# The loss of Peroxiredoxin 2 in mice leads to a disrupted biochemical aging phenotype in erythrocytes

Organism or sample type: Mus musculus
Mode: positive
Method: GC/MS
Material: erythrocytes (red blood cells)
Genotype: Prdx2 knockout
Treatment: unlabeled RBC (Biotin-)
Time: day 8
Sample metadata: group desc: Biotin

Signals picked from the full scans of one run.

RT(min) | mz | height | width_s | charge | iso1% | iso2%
14.73 | 191.2 | 9.2e5 | 2 | - | - | -
14.73 | 187.2 | 8.8e5 | 1 | - | - | -
14.73 | 142.1 | 8.8e5 | 1 | - | - | -
14.73 | 177.2 | 8.6e5 | 2 | - | - | -
14.73 | 205.3 | 8.5e5 | 2 | - | - | -
14.73 | 115.1 | 8.5e5 | 1 | - | - | -
14.73 | 116.1 | 8.4e5 | 1 | - | - | -
14.73 | 171.2 | 8.3e5 | 1 | - | - | -
14.73 | 246.3 | 8.3e5 | 1 | - | - | -
14.73 | 245.3 | 8.2e5 | 2 | - | - | -
14.73 | 193.2 | 8.1e5 | 2 | - | - | -
14.73 | 206.3 | 7.9e5 | 2 | - | - | -
14.73 | 80.1 | 7.5e5 | 2 | - | - | -
14.73 | 104.3 | 7.3e5 | 1 | - | - | -
14.73 | 70.1 | 7.2e5 | 2 | - | - | -
14.73 | 229.3 | 7.1e5 | 1 | 1 | 21 | -
14.73 | 301.4 | 7.1e5 | 1 | - | - | -
14.73 | 172.2 | 7.0e5 | 1 | - | - | -
14.73 | 85.1 | 6.9e5 | 2 | - | - | -
14.73 | 274.3 | 6.8e5 | 2 | - | - | -
14.73 | 227.2 | 6.6e5 | 1 | - | - | -
14.73 | 174.2 | 6.6e5 | 1 | - | - | -
14.73 | 273.3 | 6.4e5 | 1 | - | - | -
14.73 | 169.1 | 5.9e5 | 1 | - | - | -
14.73 | 179.3 | 5.9e5 | 2 | - | - | -
14.73 | 101.1 | 5.8e5 | 1 | - | - | -
14.73 | 197.2 | 5.7e5 | 1 | - | - | -
14.73 | 325.1 | 5.6e5 | 2 | - | - | -
14.73 | 78.1 | 5.6e5 | 2 | - | - | -
14.73 | 216.3 | 5.6e5 | 1 | - | - | -
14.73 | 68.1 | 5.4e5 | 2 | - | - | -
14.73 | 228.3 | 5.4e5 | 1 | - | - | -
14.73 | 200.2 | 5.3e5 | 1 | - | - | -
14.73 | 340.4 | 5.0e5 | 2 | - | - | -
14.73 | 181.2 | 4.6e5 | 2 | - | - | -
14.73 | 183.2 | 4.5e5 | 1 | - | - | -
14.73 | 204.3 | 4.3e5 | 2 | - | - | -
14.73 | 141.1 | 4.2e5 | 2 | - | - | -
14.73 | 196.3 | 4.2e5 | 1 | - | - | -
14.73 | 202.3 | 4.2e5 | 2 | - | - | -
14.73 | 53.1 | 4.1e5 | 1 | - | - | -
14.73 | 188.2 | 3.9e5 | 2 | - | - | -
14.73 | 366.5 | 3.9e5 | 1 | - | - | -
14.73 | 156.2 | 3.8e5 | 1 | - | - | -
14.73 | 254.2 | 3.8e5 | 1 | - | - | -
14.73 | 61.1 | 3.8e5 | 1 | - | - | -
14.73 | 186.2 | 3.7e5 | 1 | - | - | -
14.73 | 170.2 | 3.7e5 | 1 | - | - | -
14.73 | 195.2 | 3.7e5 | 1 | - | - | -
14.73 | 194.2 | 3.6e5 | 2 | - | - | -
14.73 | 154.2 | 3.6e5 | 2 | - | - | -
14.73 | 352.4 | 3.5e5 | 1 | - | - | -
14.73 | 283.1 | 3.4e5 | 3 | - | - | -
14.73 | 314.4 | 3.4e5 | 1 | - | - | -
14.73 | 184.2 | 3.2e5 | 1 | - | - | -
14.73 | 241.3 | 3.2e5 | 1 | - | - | -
14.73 | 103.0 | 3.2e5 | 2 | - | - | -
14.73 | 339.3 | 3.1e5 | 1 | - | - | -
14.73 | 198.3 | 3.1e5 | 1 | - | - | -
14.73 | 128.3 | 1.2e6 | 2 | - | - | -
14.73 | 72.1 | 1.0e6 | 2 | - | - | -
14.73 | 212.2 | 3.4e5 | 2 | - | - | -
14.80 | 72.5 | 3.2e5 | 2 | - | - | -
14.80 | 206.5 | 3.4e5 | 3 | - | - | -
14.85 | 72.3 | 3.1e5 | 1 | - | - | -
14.86 | 206.2 | 3.4e5 | 11 | - | - | -
14.88 | 72.6 | 6.9e5 | 1 | - | - | -
14.97 | 280.6 | 3.3e5 | 2 | - | - | -
14.99 | 341.1 | 5.7e5 | 74 | - | - | -
15.08 | 146.8 | 3.9e5 | 2 | - | - | -
15.09 | 206.3 | 4.0e5 | 1 | - | - | -
15.36 | 280.6 | 4.0e5 | 2 | - | - | -
15.45 | 146.9 | 4.8e5 | 3 | - | - | -
15.58 | 146.7 | 3.8e5 | 2 | - | - | -
15.59 | 206.2 | 4.5e5 | 3 | - | - | -
15.62 | 72.4 | 3.3e5 | 1 | - | - | -
15.67 | 72.5 | 5.4e5 | 1 | - | - | -
15.86 | 206.4 | 4.1e5 | 2 | - | - | -
15.89 | 311.3 | 4.0e5 | 3 | - | - | -
15.91 | 72.4 | 4.1e5 | 2 | - | - | -
15.91 | 206.5 | 5.2e5 | 1 | - | - | -
15.93 | 146.6 | 3.1e5 | 3 | - | - | -
16.02 | 147.1 | 6.1e5 | 54 | - | - | -
16.13 | 72.6 | 6.2e5 | 1 | - | - | -
16.39 | 311.4 | 9.4e5 | 1 | 1 | 25 | 8
16.48 | 206.5 | 3.4e5 | 6 | - | - | -
16.61 | 191.1 | 3.5e5 | 24 | - | - | -
16.73 | 206.3 | 3.7e5 | 6 | - | - | -
16.82 | 146.7 | 3.2e5 | 1 | - | - | -
16.89 | 206.4 | 3.7e5 | 3 | - | - | -
17.04 | 206.3 | 3.4e5 | 5 | - | - | -
17.13 | 133.0 | 3.1e5 | 14 | 1 | 17 | -
17.15 | 206.4 | 3.7e5 | 3 | - | - | -
17.16 | 72.5 | 5.6e5 | 2 | - | - | -
17.18 | 280.6 | 3.2e5 | 2 | - | - | -
17.38 | 206.3 | 4.1e5 | 4 | - | - | -
17.40 | 311.3 | 3.8e5 | 2 | - | - | -
17.50 | 206.2 | 4.2e5 | 3 | - | - | -
17.65 | 72.5 | 4.7e5 | 2 | - | - | -
17.93 | 206.4 | 6.0e5 | 2 | - | - | -
